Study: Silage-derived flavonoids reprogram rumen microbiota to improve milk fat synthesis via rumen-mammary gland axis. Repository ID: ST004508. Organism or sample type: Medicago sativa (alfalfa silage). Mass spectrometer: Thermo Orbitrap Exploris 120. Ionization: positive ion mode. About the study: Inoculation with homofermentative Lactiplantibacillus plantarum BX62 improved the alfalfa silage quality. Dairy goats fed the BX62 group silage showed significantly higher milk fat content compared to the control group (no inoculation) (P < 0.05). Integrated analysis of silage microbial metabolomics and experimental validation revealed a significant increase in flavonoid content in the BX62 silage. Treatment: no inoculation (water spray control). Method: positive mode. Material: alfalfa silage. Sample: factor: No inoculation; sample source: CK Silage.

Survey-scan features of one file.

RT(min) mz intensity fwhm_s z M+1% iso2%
4.66 345.2034 3.9e6 2 1 21 -
4.66 258.2426 3.2e6 3 - - -
4.66 923.4997 2.2e6 4 1 63 -
4.66 334.2504 1.5e6 3 - - -
4.66 446.2881 1.5e6 5 - - -
4.67 623.2503 1.0e7 3 1 39 -
4.67 331.2244 8.7e6 3 1 22 -
4.67 219.1742 7.5e6 3 1 17 -
4.67 349.2734 4.8e6 5 1 25 -
4.67 76.0392 3.6e6 5 - - -
4.67 423.2718 3.6e6 3 - - -
4.67 314.2687 3.2e6 3 1 22 -
4.67 453.3187 2.6e6 3 1 35 -
4.67 277.1799 2.2e6 3 - - -
4.67 345.1826 1.6e6 3 - - -
4.67 448.3633 1.5e6 3 - - -
4.67 83.0602 1.5e6 4 - - -
4.67 355.2843 1.4e6 5 - - -
4.67 475.3502 1.3e6 4 - - -
4.67 645.4337 1.3e6 9 - - -
4.67 489.3190 1.3e6 4 - - -
4.67 670.5095 1.2e6 3 - - -
4.67 386.3266 6.4e6 4 1 24 -
4.67 352.2843 3.7e6 4 1 25 -
4.67 440.2797 3.4e6 4 1 34 -
4.67 335.1980 2.1e6 3 - - -
4.67 201.1484 2.1e6 4 - - -
4.67 430.3165 1.8e6 4 1 31 -
4.68 299.2588 8.6e6 3 1 19 -
4.68 172.1330 6.5e6 3 - - -
4.68 341.3048 6.0e6 3 1 13 -
4.68 282.2790 5.6e6 5 1 20 -
4.68 241.1797 5.4e6 4 1 17 -
4.68 375.2507 2.4e6 4 - - -
4.68 283.2267 2.2e6 4 - - -
4.68 289.2163 2.1e6 4 - - -
4.68 795.4527 2.1e6 4 1 51 -
4.68 253.2525 2.1e6 3 - - -
4.68 625.5510 1.9e6 4 1 42 -
4.68 619.3640 1.8e6 11 1 41 -
4.68 403.2458 1.6e6 7 - - -
4.68 401.3367 1.2e6 3 - - -
4.69 672.5256 8.6e6 3 1 35 10
4.69 424.2846 8.5e6 4 1 34 -
4.69 336.2299 4.7e6 3 - - -
4.69 677.4810 4.4e6 3 1 43 -
4.69 639.2454 3.9e6 3 1 34 -
4.69 367.2632 3.7e6 3 1 26 -
4.69 413.3373 3.6e6 3 1 22 -
4.69 349.2524 2.4e6 3 - - -
4.69 409.2936 2.1e6 4 - - -
4.69 421.2927 2.0e6 10 - - -
4.69 399.3582 2.0e6 3 - - -
4.69 454.3529 1.9e6 3 - - -
4.69 394.2946 1.8e6 4 - - -
4.69 464.2771 1.5e6 4 - - -
4.69 433.2930 1.5e6 6 - - -
4.69 361.2728 1.4e6 6 - - -
4.69 245.2262 8.5e6 4 1 20 -
4.69 617.5231 8.2e6 3 1 39 -
4.69 156.1381 5.4e6 4 - - -
4.69 655.4987 4.2e6 3 1 42 -
4.69 377.3047 1.6e6 7 - - -
4.69 613.5517 1.4e6 4 1 39 -
4.69 491.3729 1.3e6 7 - - -
4.70 701.3509 5.2e6 4 1 40 -
4.70 696.3953 4.8e6 5 1 47 9
4.70 457.3312 4.7e6 9 - - -
4.70 410.3266 4.9e6 3 1 33 -
4.70 392.3158 3.4e6 6 1 26 -
4.70 774.5934 3.3e6 3 1 37 -
4.70 400.3413 2.0e6 5 - - -
4.70 757.5664 1.6e6 3 1 64 -
4.71 779.5497 1.6e6 3 1 64 -
4.72 343.2843 6.2e6 5 - - -
4.72 355.3319 2.5e6 3 - - -
4.72 287.2216 3.6e6 3 - - -
4.72 503.3367 3.5e6 9 - - -
4.72 339.2890 3.4e6 5 - - -
4.72 629.2371 2.8e6 3 1 43 -
4.72 309.2041 2.4e6 3 1 19 -
4.72 308.2947 2.3e6 5 - - -
4.72 372.3107 2.1e6 4 - - -
4.72 639.2815 1.9e6 3 1 50 -
4.72 398.2901 1.7e6 6 - - -
4.72 427.3531 1.7e6 5 - - -
4.72 876.6628 1.2e6 3 1 49 -
4.73 467.3844 9.0e6 4 1 33 6
4.73 489.3670 3.8e6 4 1 36 -
4.73 324.2896 3.5e6 4 1 22 -
4.73 344.2781 3.0e6 3 - - -
4.73 299.2218 1.3e6 2 - - -
4.73 583.2918 1.2e6 3 - - -
4.74 394.3069 2.4e6 3 - - -
4.74 188.1279 1.5e6 5 - - -
4.74 595.2554 6.3e6 3 1 36 10
4.74 408.3105 3.5e6 5 1 24 -
4.74 639.3181 2.0e6 3 1 41 -
4.74 436.3057 1.7e6 5 - - -
4.75 375.2680 8.5e6 3 1 31 -
4.75 344.2557 4.8e6 3 1 21 -
4.76 730.5686 8.4e6 3 1 42 -
4.76 393.2786 7.3e6 3 1 35 -
4.76 735.5233 4.2e6 3 1 44 -
4.76 388.3056 4.1e6 5 1 23 -
4.76 333.2399 3.1e6 2 - - -
4.76 432.3099 2.4e6 6 1 29 -
4.76 437.2664 2.3e6 3 1 31 -
4.76 311.2581 2.1e6 3 - - -
4.76 397.2735 1.3e6 7 - - -
4.76 713.5411 5.1e6 3 1 39 10
4.76 610.2698 4.0e6 6 1 19 -
4.76 88.1119 2.2e6 43 - - -
4.76 349.2526 2.2e6 3 - - -
4.76 372.2740 2.0e6 4 - - -
4.76 679.3691 1.9e6 8 - - -
4.76 599.4097 1.8e6 14 - - -
4.76 633.4148 1.7e6 8 1 52 -
4.76 459.3832 1.5e6 3 - - -
4.76 341.2838 1.5e6 3 - - -
4.76 458.3327 1.3e6 9 - - -
4.77 336.2531 7.9e6 5 1 21 -
4.77 576.4992 5.6e6 14 1 37 -
4.77 103.0864 4.2e6 2 - - -
4.77 832.6354 3.7e6 3 1 48 -
4.77 653.2963 3.6e6 3 1 43 -
4.77 341.2683 3.1e6 3 1 22 -
4.77 74.0600 2.7e6 1 - - -
4.77 88.0755 2.3e6 15 - - -
4.77 837.5904 1.7e6 3 1 56 -
4.77 396.3104 1.6e6 3 1 42 -
4.77 104.1068 1.4e6 3 - - -
4.77 431.3522 1.4e6 10 - - -
4.77 417.2990 1.3e6 8 - - -
4.77 142.1225 1.3e6 12 - - -
4.77 617.4202 1.3e6 8 1 60 -
4.77 420.2742 5.0e6 3 1 23 -
4.77 551.2651 4.3e6 3 1 37 -
4.77 833.3920 2.0e6 5 1 43 -
4.77 815.6084 1.7e6 4 1 53 -
4.77 509.4357 1.2e6 10 - - -
4.78 663.4593 4.4e6 2 1 35 -
4.78 359.1980 4.2e6 3 1 25 -
4.78 627.4987 2.6e6 2 - - -
4.78 249.1846 2.4e6 3 - - -
4.78 625.2655 2.1e6 6 - - -
4.78 828.4377 1.9e6 5 1 43 -
4.78 628.5002 1.7e6 2 - - -
4.78 255.1952 1.7e6 3 - - -
4.78 287.2364 1.4e6 4 - - -
4.79 303.2319 9.2e6 3 1 22 28
4.79 259.2053 6.8e6 3 1 23 -
4.79 368.3161 5.1e6 3 1 23 -
4.79 257.1897 3.7e6 4 1 20 -
4.79 398.3262 2.7e6 3 1 29 -
4.79 241.1947 2.1e6 3 - - -
4.79 170.1173 2.0e6 3 - - -
4.79 361.2138 1.9e6 3 - - -
4.79 375.3218 1.8e6 3 1 29 -
4.79 459.3449 1.8e6 5 2 39 -
4.79 352.2458 1.6e6 3 - - -
4.79 452.3372 1.5e6 3 - - -
4.79 155.1065 1.4e6 5 - - -
4.79 209.1534 1.4e6 4 - - -
4.79 435.3096 1.4e6 6 - - -
4.79 934.7025 1.3e6 3 1 37 -
4.79 439.3219 1.2e6 15 - - -
4.79 361.2348 6.6e6 5 1 21 -
4.79 278.2477 5.8e6 3 1 16 -
4.79 330.3001 5.0e6 4 1 23 -
4.79 444.3109 3.2e6 3 1 32 -
4.79 380.3153 2.2e6 3 - - -
4.79 263.2005 2.2e6 3 - - -
4.79 510.3767 1.6e6 3 1 33 -
4.79 318.2425 1.6e6 5 - - -
4.79 391.2832 1.4e6 7 - - -
4.79 426.3004 1.3e6 8 - - -
4.80 441.3372 3.6e6 3 1 29 -
4.80 310.2735 1.7e6 3 - - -
4.80 597.4865 1.4e6 4 1 46 -
4.81 409.2942 2.1e6 4 - - -
4.81 348.2892 1.3e6 3 - - -
4.81 788.6094 6.9e6 3 1 47 13
4.81 771.5827 4.1e6 3 1 52 -
4.81 793.5645 4.0e6 3 1 45 -
4.81 439.3574 2.9e6 3 1 36 -
4.81 454.3534 1.4e6 4 - - -
4.82 354.2999 3.4e6 5 1 23 -
4.82 657.5050 3.4e6 8 1 59 25
4.82 352.2841 2.1e6 4 1 20 -
4.83 379.2841 5.3e6 4 1 23 -
4.83 890.6774 2.6e6 4 1 47 -
4.83 294.2424 1.8e6 4 - - -
4.83 437.3276 1.5e6 3 2 45 -
4.83 895.6331 1.3e6 4 1 58 -
4.83 873.6513 1.2e6 4 1 52 -
4.83 85.0758 8.9e6 2 - - -
4.83 410.3264 3.3e6 4 - - -
4.83 599.4458 2.5e6 8 1 46 -
4.83 488.3626 1.8e6 4 2 61 -
